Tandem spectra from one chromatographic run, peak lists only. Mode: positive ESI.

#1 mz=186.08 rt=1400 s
87.979;21
97.897;27
125.949;206
126.927;52
128.063;24
138.009;108
140.146;44
142.063;59
143.926;264
155.827;23
158.038;59
168.014;1000
169.076;27
171.157;25

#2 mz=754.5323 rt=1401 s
250.100;33
402.926;102
488.117;30
500.517;30
561.584;36
572.364;344
578.835;24
581.237;55
594.403;41
597.489;37
625.166;55
627.080;24
635.138;47
671.404;41
695.409;203
696.432;1000
701.366;38
711.018;52
719.499;50
722.946;73
737.226;334
746.409;94

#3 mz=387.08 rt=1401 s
146.983;155
163.095;57
200.968;87
253.305;53
255.299;57
259.165;342
260.052;150
269.235;79
269.982;59
287.284;76
295.132;88
298.266;56
312.118;60
324.776;50
327.351;71
328.263;85
341.148;253
342.153;146
343.337;60
351.235;97
368.225;165
369.069;1000

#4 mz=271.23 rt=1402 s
124.073;36
155.016;33
157.175;61
161.072;38
183.135;34
187.125;47
197.031;41
209.190;46
211.068;61
212.016;43
215.265;42
217.195;102
225.093;100
226.013;40
227.097;60
229.080;112
230.174;36
235.096;404
243.190;77
244.161;43
253.084;1000
254.077;102

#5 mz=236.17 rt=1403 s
108.875;23
123.031;100
124.157;49
163.212;28
166.022;21
176.963;87
177.843;38
178.997;440
180.040;1000
190.127;62
192.161;88
194.107;94
198.250;35
200.234;22
207.235;37
208.183;59
218.147;443
219.216;116

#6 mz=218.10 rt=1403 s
125.919;373
146.042;65
148.056;57
158.020;73
159.149;71
160.146;64
161.105;59
161.998;72
167.954;841
172.120;61
173.101;58
175.995;284
177.023;288
185.992;425
188.020;97
189.005;71
190.029;234
199.013;59
199.918;968
201.123;193
201.978;55
218.103;1000

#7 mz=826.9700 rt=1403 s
404.695;123
480.415;195
553.761;236
623.376;154
663.250;56
669.278;104
671.083;44
693.305;324
723.362;399
746.276;146
752.583;28
772.411;181
780.498;405
782.088;631
782.890;400
790.303;652
793.966;850
800.029;208
808.290;1000
809.641;804

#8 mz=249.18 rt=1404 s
137.068;41
189.110;29
193.007;1000
202.968;23
221.036;40
231.009;166

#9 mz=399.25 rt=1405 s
198.973;233
225.003;21
299.128;1000
355.211;22
363.072;38
381.170;190
382.240;51
389.979;20

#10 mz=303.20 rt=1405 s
159.150;26
175.129;45
177.113;29
189.111;57
229.267;38
231.109;26
233.223;29
239.198;27
241.250;36
243.102;33
244.230;30
245.247;31
257.097;90
258.032;38
259.144;81
261.224;26
267.107;36
271.200;45
275.317;51
285.100;1000
286.059;47
288.050;27

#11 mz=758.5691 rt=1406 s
381.021;142
465.028;39
519.417;29
533.332;114
575.204;38
612.860;96
638.122;77
639.082;101
641.049;179
671.144;113
685.923;154
696.116;207
709.289;217
710.452;85
712.426;331
713.031;50
714.057;179
714.832;138
722.286;174
729.868;91
740.259;1000
740.859;160

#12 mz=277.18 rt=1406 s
148.872;39
159.187;34
171.041;76
189.092;46
190.094;35
199.974;40
203.011;55
205.060;45
213.818;33
217.034;56
218.918;54
221.053;248
231.078;195
232.080;83
233.249;70
235.141;397
241.156;98
245.082;38
247.228;60
249.166;142
259.077;1000
260.201;75

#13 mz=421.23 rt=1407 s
146.915;163
203.025;55
221.127;55
267.316;27
275.118;20
279.073;20
283.056;33
321.088;1000
322.098;30
332.243;24
347.137;42
349.218;31
359.053;30
361.116;28
375.185;24
376.435;33
377.116;86
385.169;43
391.057;20
393.167;25
402.228;72
403.112;369

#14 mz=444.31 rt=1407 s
214.069;51
300.896;55
309.297;46
355.979;49
359.165;76
381.090;42
382.252;110
385.196;52
387.358;58
398.068;42
399.089;1000
400.326;152
401.267;92
403.335;38
408.241;82
412.207;60
415.284;58
417.136;59
426.146;387
427.181;415
428.182;42
429.937;49

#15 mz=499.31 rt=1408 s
261.219;137
271.136;69
309.287;63
368.051;67
371.301;98
383.005;70
399.074;265
400.213;86
411.302;82
438.387;164
439.012;470
440.299;92
441.271;161
453.087;101
455.180;427
456.146;92
457.304;64
462.882;290
480.989;1000
481.932;180
482.441;173
489.925;219

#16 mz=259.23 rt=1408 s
170.080;47
174.805;59
177.153;99
197.145;42
198.892;78
200.051;45
201.059;38
203.168;65
204.203;41
212.989;207
213.950;72
215.059;46
215.995;53
217.020;179
222.951;38
227.041;49
229.124;63
231.075;209
231.924;58
240.982;1000
241.977;134
243.182;42

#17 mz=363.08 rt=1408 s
151.016;40
167.010;37
207.059;32
217.130;163
230.144;71
235.284;136
259.128;32
261.229;34
281.034;55
299.254;70
302.211;55
303.287;83
305.109;49
316.296;85
317.045;82
319.360;32
320.211;84
327.120;101
334.281;42
344.243;300
345.039;1000
346.294;131

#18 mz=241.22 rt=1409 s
83.070;42
109.041;23
111.001;21
125.057;26
144.963;22
156.835;23
159.208;27
181.025;20
182.122;20
185.140;60
191.110;341
195.240;41
196.141;41
197.190;25
199.100;82
205.253;42
209.115;1000
223.096;439
224.033;25

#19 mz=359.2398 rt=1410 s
176.220;56
231.152;45
251.152;121
256.223;61
273.008;50
277.105;65
299.170;72
300.041;75
303.211;105
313.266;187
314.368;69
315.259;53
317.031;103
318.017;90
322.993;75
327.103;61
330.269;49
331.331;104
336.129;60
340.321;60
341.113;1000
342.135;151

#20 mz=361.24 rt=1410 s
158.908;63
175.157;68
221.108;55
233.001;54
246.164;68
249.109;253
258.726;71
275.116;64
286.832;66
289.283;50
296.996;77
298.686;61
301.244;140
302.187;55
305.197;52
314.179;90
315.176;166
316.213;64
325.182;286
334.102;55
343.153;1000
344.098;228

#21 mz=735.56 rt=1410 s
297.167;52
305.209;86
309.156;205
315.089;290
365.368;322
379.455;227
382.235;334
399.389;524
522.303;458
527.221;1000
535.550;556
553.245;460
565.288;237
589.390;301
609.154;244
619.155;407
668.870;955
681.391;311
692.281;122
699.449;594
704.279;225
717.329;754

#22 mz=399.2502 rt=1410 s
151.929;69
199.219;128
241.236;56
276.920;59
280.232;49
282.996;45
284.332;63
299.247;81
300.068;248
301.151;86
302.350;89
322.175;56
341.987;85
346.090;51
353.083;57
354.010;244
359.244;51
364.257;145
378.675;54
382.085;1000
383.095;537
391.671;48

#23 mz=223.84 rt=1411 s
121.005;77
137.150;63
150.034;48
150.992;59
162.979;493
163.972;89
165.004;218
166.977;61
176.963;426
178.010;248
180.066;95
181.091;169
182.051;124
182.873;425
191.045;56
192.184;67
195.073;231
196.115;64
205.064;1000
206.075;561
207.016;120
208.186;113

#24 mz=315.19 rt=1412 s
107.982;29
184.225;57
184.950;55
188.213;27
195.224;50
198.003;38
199.056;43
213.033;26
234.132;44
239.134;66
241.139;301
249.063;42
255.108;99
257.952;48
265.202;34
269.194;240
271.306;215
273.153;173
279.181;243
287.091;112
297.112;1000
298.164;54

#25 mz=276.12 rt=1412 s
99.008;47
136.157;84
150.075;69
161.033;57
163.006;52
174.802;79
188.129;64
194.082;55
202.035;80
216.197;130
216.973;140
220.082;160
230.180;294
231.148;117
232.138;151
234.149;259
244.275;80
247.283;71
248.206;276
258.088;1000
259.275;169
261.067;80

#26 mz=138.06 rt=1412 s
82.019;91
93.976;57
94.961;23
95.927;1000
96.918;271
109.861;203
110.956;80
119.918;271
120.905;298
123.093;32

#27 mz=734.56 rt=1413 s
342.209;178
402.010;288
478.220;140
501.250;569
528.238;613
530.052;162
537.623;212
549.452;133
551.524;125
645.888;809
662.174;489
671.861;117
676.315;349
688.120;115
690.387;126
693.968;936
698.134;439
698.788;240
716.173;766
717.250;66
725.203;1000
725.724;544

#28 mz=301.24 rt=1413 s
163.179;28
187.044;23
203.221;28
223.243;25
224.998;22
227.205;37
228.982;22
231.055;21
232.848;34
241.115;70
245.067;74
254.127;30
255.088;105
257.101;86
258.249;44
259.223;78
265.259;50
269.005;54
273.141;115
283.089;1000
284.079;62
286.129;38

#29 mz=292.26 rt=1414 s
189.151;31
218.066;22
219.189;1000
232.073;38
232.961;38
236.100;21
246.130;100
247.127;23
248.059;53
250.187;48
256.941;31
274.121;308
274.932;78

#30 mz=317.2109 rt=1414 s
120.016;35
192.184;39
199.090;43
200.060;37
205.205;35
216.137;64
230.153;63
233.166;42
234.043;43
244.117;57
258.098;172
259.090;54
261.986;57
272.231;238
273.131;39
275.158;51
276.271;122
282.249;251
290.276;76
300.167;1000
301.164;154
304.124;37

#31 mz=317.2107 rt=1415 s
185.118;24
187.103;33
189.090;26
201.017;37
211.037;49
215.083;57
217.043;30
221.152;25
229.078;36
233.284;26
237.086;27
239.124;82
243.160;65
247.109;39
253.114;60
257.100;280
271.208;172
274.001;33
275.142;145
281.065;173
289.271;71
299.154;1000

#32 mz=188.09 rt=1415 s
60.032;44
83.997;33
99.982;32
110.063;79
111.088;88
114.124;22
126.038;416
128.058;51
128.926;93
140.182;32
142.031;95
144.071;50
144.958;46
145.839;180
147.053;79
148.038;48
152.067;43
156.184;36
160.188;111
166.992;65
168.161;32
169.990;1000

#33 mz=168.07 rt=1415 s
95.973;53
97.869;73
98.965;45
107.936;40
109.003;88
110.079;38
121.878;99
123.931;288
124.912;99
125.994;1000
138.060;480
139.951;208
149.989;579
151.000;157

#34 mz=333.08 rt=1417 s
173.025;44
190.137;48
209.103;53
211.030;58
219.189;59
259.193;42
271.093;113
272.082;51
286.132;49
287.086;165
288.133;61
289.361;52
292.130;41
297.335;210
305.237;300
314.198;275
315.064;1000
316.302;70

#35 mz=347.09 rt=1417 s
133.141;54
147.114;84
161.101;80
174.064;132
177.023;77
191.192;55
201.049;173
202.100;147
214.247;152
219.073;874
220.258;127
272.148;55
287.142;92
291.156;69
300.191;54
301.045;215
303.080;64
311.159;149
319.174;81
328.210;224
329.164;1000
330.214;62

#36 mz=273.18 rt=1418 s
114.063;39
135.109;391
170.937;270
175.022;90
183.227;30
195.000;30
199.094;42
200.243;65
211.056;41
211.885;33
213.192;62
214.013;231
228.240;57
229.223;34
230.016;107
231.112;134
237.191;121
241.106;84
244.749;75
245.302;87
255.089;1000
256.246;126

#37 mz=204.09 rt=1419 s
125.989;760
126.976;25
138.048;113
144.174;70
148.167;21
160.113;22
162.086;22
167.980;406
176.208;50
185.991;1000
187.152;98
189.198;113

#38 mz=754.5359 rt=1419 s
380.309;23
391.281;23
498.145;26
504.365;27
535.383;22
542.509;65
571.070;133
571.607;217
581.074;25
657.982;27
660.882;32
672.555;23
695.338;1000
718.107;37
735.979;42
737.198;22

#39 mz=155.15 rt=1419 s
72.903;1000
94.939;34
96.081;27
99.077;39
108.965;166
109.896;22
111.843;31
113.001;96
113.952;366
125.903;25
127.034;151
136.996;354
137.965;51

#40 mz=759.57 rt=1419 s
443.875;290
491.406;619
527.380;240
529.473;503
532.033;448
540.161;551
573.780;409
596.297;238
630.958;405
637.093;440
651.530;605
657.482;409
663.159;374
678.582;1000
679.472;719
701.615;588
713.883;285
716.035;988
723.081;759
729.088;424
740.811;909
744.852;961

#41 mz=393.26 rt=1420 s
134.947;36
138.926;53
169.070;23
171.059;28
211.110;47
219.166;134
221.139;349
235.063;40
237.095;47
249.153;30
265.023;1000
285.164;24
289.068;32
293.084;40
307.155;26
347.133;566
349.137;54
357.337;119
360.946;51
365.164;85
375.120;502
376.231;69

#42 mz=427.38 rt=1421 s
128.972;94
191.233;63
217.034;50
263.157;101
268.948;326
286.908;216
299.306;59
348.976;69
354.044;56
365.260;49
369.281;83
371.208;57
381.203;136
382.161;78
383.303;62
384.279;47
385.233;47
391.109;181
398.142;67
409.162;1000
410.356;131
418.117;47

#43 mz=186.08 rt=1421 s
59.994;35
113.860;21
115.960;25
123.996;25
125.975;193
127.110;53
128.986;31
129.947;34
138.026;65
140.068;84
141.826;20
144.005;222
145.130;41
153.073;28
158.109;64
167.996;1000

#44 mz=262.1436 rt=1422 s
146.063;120
160.130;38
176.025;20
188.053;26
202.122;326
203.182;109
203.939;21
205.249;41
206.072;1000
216.140;42
217.205;23
218.181;32
219.198;35
220.204;46
226.177;32
232.230;30
234.253;64
244.094;280
245.104;94
246.105;76
247.070;601
247.862;25

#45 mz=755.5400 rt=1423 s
333.245;36
410.122;28
431.310;28
454.238;41
459.303;41
463.332;40
499.411;36
550.612;41
572.425;159
579.060;41
584.412;34
595.253;26
621.421;50
695.045;91
696.198;1000
710.418;35
711.587;51
727.241;69
728.115;32
737.136;234
738.251;33
746.997;112

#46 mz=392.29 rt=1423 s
149.112;463
150.054;123
166.979;54
244.180;57
261.908;113
279.317;144
307.204;63
308.185;64
309.984;115
331.072;97
332.141;77
334.127;66
336.061;61
337.373;54
345.250;95
346.218;269
347.431;137
348.274;87
356.192;199
357.090;110
374.147;1000
375.083;514

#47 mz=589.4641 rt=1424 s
181.050;40
219.122;87
236.840;61
292.835;41
293.342;132
313.271;214
331.102;92
415.104;28
433.444;61
458.137;32
459.373;172
477.197;115
509.689;40
515.272;254
527.260;30
530.195;29
543.139;30
545.274;1000
547.569;157
561.128;27
571.346;441
579.754;51

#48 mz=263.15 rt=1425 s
145.957;135
147.078;92
160.080;41
171.103;37
188.239;47
189.064;38
193.054;60
202.048;290
203.131;447
204.110;124
205.125;46
206.127;1000
207.041;612
208.136;39
216.194;51
217.167;109
221.281;68
235.097;81
245.080;612
246.109;147
247.147;654
248.101;432

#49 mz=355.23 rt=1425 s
175.068;112
211.106;42
229.186;71
239.133;197
253.100;158
271.163;444
281.300;709
291.027;48
295.176;203
297.175;48
299.133;1000
309.109;58
311.351;60
312.154;41
313.250;325
314.217;220
319.187;58
320.054;47
327.231;73
331.143;119
337.211;737
338.168;86

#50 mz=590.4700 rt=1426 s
237.056;77
254.966;42
293.203;78
294.074;111
314.285;119
331.405;48
332.238;53
338.117;41
460.089;43
477.098;50
477.978;136
515.440;44
516.353;220
517.120;40
545.289;230
546.165;1000
547.225;67
548.456;133
555.133;56
571.451;124
572.420;759
573.196;92

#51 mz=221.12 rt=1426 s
96.895;59
141.980;43
149.049;68
151.098;56
161.016;236
162.089;106
163.012;150
164.108;106
165.136;75
174.202;46
175.001;97
177.069;157
178.095;274
178.996;320
180.017;47
188.940;53
192.968;208
200.208;69
202.205;270
202.965;1000
204.114;224
205.125;125

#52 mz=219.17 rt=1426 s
119.138;58
121.087;72
132.966;56
134.976;173
136.970;36
148.968;34
161.123;116
163.078;513
173.168;34
174.173;24
175.114;54
176.156;25
177.105;189
177.992;48
187.177;26
188.148;22
189.229;64
190.109;56
191.144;68
201.032;269
202.173;65
203.085;1000

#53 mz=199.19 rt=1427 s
80.945;159
81.976;99
83.038;143
84.044;172
92.944;100
96.063;146
96.986;131
97.988;265
108.085;90
110.966;88
112.093;96
121.139;108
129.083;107
140.050;94
143.112;71
149.103;108
153.024;223
157.141;189
162.945;208
171.054;366
181.039;1000
182.000;257

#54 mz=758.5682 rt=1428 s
390.291;144
435.431;330
449.124;124
454.296;108
488.322;273
521.597;471
547.386;302
594.460;135
621.245;179
625.010;170
627.871;331
654.143;480
659.558;194
668.914;124
697.068;236
698.010;195
712.293;493
713.384;498
714.479;629
724.073;676
740.182;1000
741.146;657

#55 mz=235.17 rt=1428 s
123.113;22
147.022;22
161.107;42
163.078;20
165.143;30
167.041;25
175.225;26
177.166;20
179.102;1000
189.152;54
190.168;27
191.090;38
193.225;47
194.030;45
204.933;22
206.991;58
217.077;235
218.130;108

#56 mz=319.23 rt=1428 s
181.122;54
190.185;45
203.223;55
205.188;52
231.057;91
245.125;48
245.739;47
247.148;56
255.043;70
259.081;136
261.033;81
262.226;180
263.138;561
272.244;43
273.055;112
275.108;121
276.070;48
283.191;142
289.199;43
291.213;66
301.173;1000
302.151;138

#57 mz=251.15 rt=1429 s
135.038;38
159.060;43
163.053;68
165.206;29
167.003;131
169.163;55
173.005;41
179.133;44
191.157;211
195.108;157
197.249;36
200.225;68
205.046;353
207.197;34
208.175;46
209.092;156
215.266;114
221.190;48
223.123;1000
233.085;938
234.107;62
236.283;31

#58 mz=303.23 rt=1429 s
107.080;21
148.815;22
161.057;37
189.233;21
215.124;27
223.133;20
229.067;48
243.047;34
257.215;64
259.126;27
260.066;34
261.119;32
262.073;33
267.075;77
271.013;28
275.144;35
285.143;1000
286.146;186

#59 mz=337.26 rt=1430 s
110.942;46
182.965;50
187.173;51
221.183;54
231.040;51
255.269;49
265.250;87
277.020;69
281.000;81
291.127;112
291.684;103
293.230;118
294.017;46
295.174;46
299.149;50
301.179;169
305.118;58
308.952;108
310.280;56
319.139;1000
320.159;136
322.208;45

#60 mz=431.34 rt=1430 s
198.036;35
231.106;39
240.191;43
301.063;45
302.964;46
305.046;40
344.236;25
344.913;34
355.312;29
367.239;60
371.178;33
371.737;25
372.987;65
377.088;46
385.314;29
387.076;87
387.738;60
394.786;125
408.146;25
413.148;1000
414.068;140
421.771;49

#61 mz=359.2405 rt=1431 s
216.208;62
242.130;60
243.063;57
258.883;60
271.107;58
287.022;64
288.234;56
289.987;80
300.050;66
301.106;116
303.331;67
313.149;102
314.064;105
315.157;183
318.124;70
323.118;90
329.273;79
330.098;92
331.344;86
340.182;82
341.109;1000
342.108;218

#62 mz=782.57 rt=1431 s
313.948;223
374.024;687
466.196;815
479.125;235
506.615;190
527.245;1000
664.338;809
666.583;55
673.000;75
682.301;515
688.114;121
693.095;374
714.795;245
733.309;914
738.280;856
747.027;208
764.704;674

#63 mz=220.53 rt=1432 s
113.960;72
122.004;76
137.117;96
149.088;86
159.862;79
161.113;108
164.206;128
165.067;149
175.118;97
176.091;151
177.060;238
178.217;233
178.924;137
188.132;89
192.133;153
193.051;367
201.198;71
202.002;1000
202.978;905
204.088;375
204.976;119
206.100;69

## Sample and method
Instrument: 7T LTQ FT Ultra, Thermo Fisher Scientific
Study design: Dissolved organic matter in reef seawater was profiled to test how sponge metabolism changes its composition. Seawater entering (inhalant) and exiting (exhalent) two Caribbean sponge species was compared with off reef seawater.
Run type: pooled QC
Method: reverse phase LC, positive ESI, FT-ICR
Study: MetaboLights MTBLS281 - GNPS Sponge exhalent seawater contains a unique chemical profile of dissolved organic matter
